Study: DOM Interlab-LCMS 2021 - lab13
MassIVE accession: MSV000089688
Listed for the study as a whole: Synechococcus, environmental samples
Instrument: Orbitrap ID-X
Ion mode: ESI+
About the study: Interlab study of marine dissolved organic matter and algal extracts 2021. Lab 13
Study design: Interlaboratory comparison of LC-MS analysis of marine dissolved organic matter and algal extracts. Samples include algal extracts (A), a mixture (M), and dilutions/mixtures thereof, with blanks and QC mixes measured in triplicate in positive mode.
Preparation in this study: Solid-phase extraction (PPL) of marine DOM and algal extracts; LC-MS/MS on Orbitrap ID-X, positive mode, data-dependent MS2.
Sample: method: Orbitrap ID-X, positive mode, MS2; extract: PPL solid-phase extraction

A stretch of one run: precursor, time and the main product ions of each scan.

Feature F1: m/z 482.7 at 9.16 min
200.3  350
355.5  382
369.5  354
373.5  522
387.6  515
405.6  339
405.6  356
415.6  323
415.6  658
419.6  321
429.6  352
429.7  273
433.6  642
433.6  848
447.6  392
447.6  1000
447.7  334
465.6  540
465.7  907
465.7  258
466.7  299
482.7  245
482.8  389

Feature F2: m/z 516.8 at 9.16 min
167.2  343
171.3  323
173.5  495
301.4  268
357.5  312
375.5  288
389.5  348
407.5  336
407.6  297
417.6  444
421.6  390
435.6  382
449.6  372
449.6  689
449.7  314
463.7  242
463.7  262
466.7  274
467.6  536
467.7  578
468.6  320
468.7  340
480.8  501
481.7  584
482.7  313
498.8  418
499.7  260
516.7  288
516.8  1000

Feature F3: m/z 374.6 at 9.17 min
167.2  575
177.3  641
229.3  376
233.3  245
247.3  319
247.4  254
261.4  387
265.4  403
275.4  545
289.4  336
297.4  300
307.4  308
307.5  1000
325.5  426
325.5  294
339.5  373

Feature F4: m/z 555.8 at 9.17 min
95.2  89
109.2  79
123.2  89
126.1  837
259.5  81
277.5  191
278.4  172
278.5  72
290.4  101
320.5  72
384.6  74
401.6  79
402.7  1000
403.7  356
412.7  65
429.6  103
430.7  190
431.7  100
447.6  72
457.6  76
461.6  86
471.7  78
475.6  72
479.7  74
489.7  158
489.7  103
503.7  72
503.7  69
507.7  166
507.7  78
521.7  182
521.8  130
539.7  86
539.8  79
555.8  268
556.0  71

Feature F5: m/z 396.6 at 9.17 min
231.3  305
259.4  405
269.4  333
287.4  399
301.4  559
305.4  452
319.5  621
329.5  620
333.5  319
333.5  447
347.5  333
347.5  940
361.5  796
361.6  436
365.5  450
379.6  1000
396.7  198

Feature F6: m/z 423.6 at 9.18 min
113.1  216
285.4  404
313.5  388
329.5  523
345.5  435
347.5  447
357.5  424
361.5  487
373.5  451
375.5  848
389.5  785
389.6  573
391.6  401
407.6  1000
407.6  534
423.6  938
423.6  784

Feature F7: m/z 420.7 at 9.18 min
73.1  93
106.2  66
270.5  122
283.4  59
288.6  930
289.6  141
311.4  49
325.5  56
329.5  52
343.5  65
357.5  46
361.5  53
371.5  70
389.5  78
403.6  83
403.6  63
420.6  62
420.7  1000

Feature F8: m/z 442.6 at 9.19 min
287.4  311
305.4  317
315.4  393
333.5  401
347.5  562
351.5  300
361.5  347
365.5  510
375.5  544
375.6  372
379.6  335
393.5  1000
393.6  380
407.6  754
407.6  579
425.6  823
442.7  163

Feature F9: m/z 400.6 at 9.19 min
231.3  436
245.4  547
263.4  347
273.4  538
277.4  429
291.4  619
305.4  697
319.4  448
319.5  324
323.5  547
333.5  634
337.5  331
351.5  1000
351.5  325
365.5  736
383.5  704
400.7  170

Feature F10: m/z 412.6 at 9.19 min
245.4  265
259.4  338
287.4  427
301.4  296
305.4  385
319.5  552
333.5  366
337.5  346
337.5  395
347.5  680
351.5  339
365.5  406
365.5  1000
379.6  790
397.5  264
397.6  612

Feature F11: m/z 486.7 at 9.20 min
313.5  323
341.5  357
359.5  555
373.5  328
377.5  504
387.5  419
391.6  613
401.6  346
405.6  508
409.6  387
419.6  799
433.6  323
433.7  208
437.6  1000
438.6  352
451.6  346
451.6  918
451.7  334
469.7  490
470.7  185
486.8  184

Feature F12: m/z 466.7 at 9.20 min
329.5  82
371.5  111
371.6  117
375.5  80
389.5  127
389.6  79
396.7  49
399.5  95
399.6  132
403.6  106
403.6  79
417.6  174
417.6  147
431.6  154
431.6  249
431.7  40
435.6  86
449.6  251
449.7  214
450.7  44
466.7  131
466.7  93
466.8  1000

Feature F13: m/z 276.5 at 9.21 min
67.1  44
91.1  66
107.2  134
121.2  166
125.2  103
131.2  289
133.2  81
139.2  115
149.2  315
153.2  343
167.3  291
177.3  66
181.3  198
195.3  1000
213.3  532
227.4  713

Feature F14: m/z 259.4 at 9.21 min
55.1  48
67.1  101
81.2  129
91.1  137
107.2  305
121.2  293
125.2  287
131.2  494
133.2  117
139.2  223
149.2  485
153.2  536
167.3  402
181.3  185
195.3  1000
213.3  506
227.4  158

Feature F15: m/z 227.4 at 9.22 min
55.1  176
67.1  180
79.1  168
81.2  209
91.1  280
93.2  191
107.2  381
121.2  483
125.2  712
131.2  647
133.2  178
139.2  358
149.2  510
153.2  823
167.3  765
195.3  1000
213.3  406

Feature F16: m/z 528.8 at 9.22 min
173.5  336
177.3  127
229.4  1000
341.5  122
373.5  110
383.5  138
401.6  122
415.6  174
429.6  123
433.6  141
433.6  190
443.6  110
451.6  143
461.6  308
461.7  106
462.6  113
475.7  145
475.7  140
479.6  217
479.7  331
479.7  80
480.7  111
493.7  151
493.7  360
493.7  198
494.7  161
494.7  96
511.7  89
511.7  139
511.8  82
511.8  102
512.7  80
512.7  105
528.9  168

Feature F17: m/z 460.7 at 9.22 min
167.2  286
273.4  333
277.4  310
301.4  320
305.4  448
315.4  302
319.4  346
333.5  464
351.5  563
361.5  320
365.5  582
379.5  428
393.5  664
393.6  349
411.6  1000
425.6  503
460.7  414
460.7  322
460.8  223

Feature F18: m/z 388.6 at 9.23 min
201.3  96
214.4  206
233.3  110
247.3  93
261.4  161
279.4  172
289.4  102
293.4  172
307.4  134
311.5  111
321.5  188
339.5  359
353.5  94
357.5  1000
388.6  106
388.6  129

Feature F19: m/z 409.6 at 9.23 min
271.4  553
289.4  437
315.5  584
317.5  583
331.5  688
343.5  520
347.5  448
359.5  495
361.5  588
361.5  611
375.6  788
377.5  767
393.5  745
393.6  1000
409.6  436
409.6  999

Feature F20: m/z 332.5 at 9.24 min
115.2  72
137.2  58
149.2  62
151.3  95
159.3  95
169.3  82
187.3  216
205.3  431
215.3  172
223.4  68
233.3  1000
234.4  108
251.4  365
265.4  530
266.4  64
283.4  75
297.5  59

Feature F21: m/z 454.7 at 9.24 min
313.4  248
345.4  446
345.5  497
359.5  499
359.5  390
363.5  354
373.5  177
373.5  357
377.5  506
387.5  474
387.6  421
391.6  397
401.6  373
405.6  911
405.6  606
419.6  720
419.6  801
437.6  1000
437.7  589
454.7  279
454.7  178

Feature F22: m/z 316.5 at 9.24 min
95.1  886
95.2  132
111.2  124
151.2  131
155.3  121
189.3  448
191.3  207
203.3  138
207.3  162
221.4  133
223.4  97
231.4  796
249.4  1000
263.4  176
267.4  134
281.5  414

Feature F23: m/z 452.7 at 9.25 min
212.3  306
301.4  294
343.5  390
357.5  525
375.5  282
375.6  444
385.5  570
389.6  375
399.6  315
403.5  278
403.6  692
417.6  315
417.6  882
421.6  290
435.6  378
435.6  1000
435.7  205
452.7  323
452.7  547

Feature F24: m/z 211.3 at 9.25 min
55.1  57
57.1  69
67.1  50
81.1  44
81.2  94
91.1  47
95.1  77
105.2  57
107.2  49
109.2  48
109.2  41
115.2  30
119.2  52
133.2  125
137.2  1000
151.3  322
161.3  76
179.3  172
211.3  61

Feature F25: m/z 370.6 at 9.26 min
169.3  106
201.3  114
215.3  115
219.3  103
233.3  136
261.4  170
275.4  122
279.4  109
293.4  199
303.4  110
321.5  246
335.5  131
335.5  148
353.5  212
353.5  148
370.6  1000

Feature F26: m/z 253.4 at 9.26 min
55.1  108
93.2  269
105.2  349
111.2  604
119.2  332
133.2  280
137.2  244
147.3  254
151.2  405
157.3  268
171.3  474
189.3  589
199.3  276
207.3  1000
217.3  617
235.4  843
253.4  307

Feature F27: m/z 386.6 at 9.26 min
231.3  515
249.4  528
259.4  446
263.4  422
277.4  670
291.4  484
291.4  458
305.4  410
309.4  812
319.5  751
337.5  1000
337.5  688
351.5  452
351.5  546
369.5  499
369.6  606
386.7  245
386.7  319

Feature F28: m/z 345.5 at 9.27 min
111.2  117
139.2  160
171.3  108
195.3  252
197.3  120
225.4  328
227.4  272
262.4  287
271.4  1000
272.4  101
279.4  217
285.4  95
285.5  160
296.5  266
345.5  298
345.6  152

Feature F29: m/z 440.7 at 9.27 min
313.5  365
327.5  358
331.4  334
331.5  348
345.5  651
359.5  299
363.5  363
373.5  686
377.6  400
387.6  321
391.5  551
391.6  857
405.6  354
405.6  1000
423.6  526
423.6  952
423.7  193
440.7  258

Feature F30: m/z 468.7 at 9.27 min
299.4  311
313.5  304
341.5  407
359.5  389
373.5  489
377.5  292
387.5  313
391.6  546
401.6  691
401.6  394
405.6  323
419.5  301
419.6  919
419.6  302
433.6  863
433.7  611
451.6  1000
451.7  418
468.7  431

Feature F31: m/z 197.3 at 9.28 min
55.1  203
67.1  532
69.1  40
79.1  162
81.2  415
83.1  162
91.1  583
93.2  187
105.2  444
107.2  249
109.2  537
114.1  41
119.2  225
133.2  1000
137.2  196
151.3  505
161.3  214
169.3  728
197.3  207

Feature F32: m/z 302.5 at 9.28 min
111.2  77
111.2  39
135.3  85
137.2  40
151.2  83
157.3  53
161.3  47
171.3  108
189.3  167
199.3  88
207.3  365
217.3  252
225.4  79
235.4  515
253.4  1000
254.4  49

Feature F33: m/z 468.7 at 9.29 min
343.5  478
357.5  427
361.5  438
361.5  445
375.5  460
375.6  604
385.5  419
389.5  423
393.6  438
403.6  760
417.6  395
421.6  772
421.6  1000
435.6  483
435.6  978
435.7  370
453.6  501
453.7  651
454.7  233

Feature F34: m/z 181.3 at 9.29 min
58.0  10
59.1  21
69.1  13
69.1  29
79.1  38
81.2  43
93.2  107
95.2  92
107.2  194
117.1  31
119.2  25
121.2  33
121.2  124
123.2  31
135.3  292
139.2  55
140.1  33
145.2  75
163.3  211
181.3  1000

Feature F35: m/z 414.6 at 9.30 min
275.4  364
289.4  418
289.4  401
307.4  645
317.5  365
321.5  619
321.5  373
323.4  488
335.4  487
339.5  641
349.5  504
349.5  563
367.5  1000
367.5  511
380.5  471
381.6  480

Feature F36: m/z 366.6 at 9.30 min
173.5  501
215.3  294
215.3  651
229.3  437
243.4  296
257.4  458
271.4  496
275.4  376
289.4  581
303.5  486
317.5  534
331.5  627
335.5  400
349.5  1000
349.5  338
366.6  371

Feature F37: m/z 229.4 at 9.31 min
67.1  125
81.2  83
91.1  238
93.2  63
95.1  44
105.2  142
107.2  112
109.2  226
119.2  69
133.2  980
143.2  74
151.3  483
161.3  289
179.3  265
197.3  55
215.3  1000

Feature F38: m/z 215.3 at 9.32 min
55.1  57
67.1  185
81.2  122
91.1  283
93.2  73
105.2  183
107.2  163
109.2  321
119.2  81
123.2  53
133.2  1000
143.2  81
151.3  513
161.3  239
179.3  105
197.3  222
215.3  719

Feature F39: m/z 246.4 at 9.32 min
67.1  39
91.1  89
105.2  45
107.2  51
109.2  111
133.2  528
143.2  33
151.3  273
161.3  144
179.3  183
197.3  232
211.3  48
215.3  1000
229.4  121

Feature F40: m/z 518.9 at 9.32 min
173.5  18
218.3  12
447.7  7
451.6  12
451.6  15
455.7  7
456.8  10
469.6  18
477.7  7
482.8  31
483.7  7
483.7  14
483.8  17
486.7  7
487.7  7
500.8  221
501.7  19
501.7  15
501.8  90
518.7  12
518.8  25
518.9  1000
